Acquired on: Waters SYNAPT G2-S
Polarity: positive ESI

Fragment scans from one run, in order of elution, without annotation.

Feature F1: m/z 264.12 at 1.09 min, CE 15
Product m/z         relative abundance
---------------------------------------
137.0957            999
104.9883            913
133.1575            856
53.9207             828
155.9983            799
88.0960             771
126.8724            703
132.0474            657
185.9937            599
237.8637            599

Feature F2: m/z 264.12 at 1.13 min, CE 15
Product m/z         relative abundance
---------------------------------------
213.8044            999
64.9839             991
162.9801            908
153.9808            867
208.7731            784
213.0879            743
171.9064            742
108.0786            734
64.9782             732
96.9821             702

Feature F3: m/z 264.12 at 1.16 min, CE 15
Product m/z         relative abundance
---------------------------------------
164.9195            999
187.1325            618
164.9263            530
74.0315             449
67.0810             435
104.9705            421
214.7991            407
180.8874            393
99.0497             373
106.1358            350

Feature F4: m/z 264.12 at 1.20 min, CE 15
Product m/z         relative abundance
---------------------------------------
80.9482             999
247.0697            674
167.0805            651
164.9297            629
82.9452             528
178.1885            382
80.9431             303
153.8914            290
154.8048            247
144.0020            243

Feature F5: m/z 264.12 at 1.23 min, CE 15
Product m/z         relative abundance
---------------------------------------
132.0766            999
173.0408            699
186.0817            401
87.0553             347
164.9279            323
175.0391            323
129.0047            314
114.0663            279
246.1327            261
97.0127             250

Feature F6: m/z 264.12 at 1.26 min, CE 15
Product m/z         relative abundance
---------------------------------------
171.0610            999
164.9284            579
115.0347            561
264.1197            437
167.9868            207
215.0658            203
228.0927            160
260.1766            152
171.1394            148
247.0699            127

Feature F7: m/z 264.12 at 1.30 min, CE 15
Product m/z         relative abundance
---------------------------------------
115.0359            999
171.0641            581
173.0398            427
164.9270            362
171.0568            301
164.9338            220
132.0759            220
172.0667            132
239.2400            119
247.0765            119

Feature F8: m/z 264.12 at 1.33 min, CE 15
Product m/z         relative abundance
---------------------------------------
171.0613            999
173.0381            720
164.9279            561
173.0438            516
115.0341            430
62.9808             194
129.0097            186
186.0832            177
172.0657            169
193.0131            148

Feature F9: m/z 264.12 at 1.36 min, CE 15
Product m/z         relative abundance
---------------------------------------
171.0605            999
115.0370            305
115.0330            191
173.0411            146
172.0612            115
202.1031            91
142.0542            82
164.9245            70
90.0546             64
104.9884            62

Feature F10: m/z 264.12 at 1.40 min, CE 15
Product m/z         relative abundance
---------------------------------------
171.0618            999
115.0363            316
172.0636            125
173.0390            105
164.9301            92
141.0493            85
213.1905            50
173.0708            39
229.0993            31

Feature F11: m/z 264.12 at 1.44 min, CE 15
Product m/z         relative abundance
---------------------------------------
171.0605            999
115.0351            898
164.9272            304
173.0394            268
141.0516            150
117.0416            78
148.0020            74
177.0307            65
256.0523            60
186.9647            54

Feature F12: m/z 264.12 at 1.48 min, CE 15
Product m/z         relative abundance
---------------------------------------
171.0619            999
115.0357            622
164.9296            330
173.0443            178
172.0613            112
98.9513             97
151.1565            92
173.0656            85
141.0492            85
126.9452            84
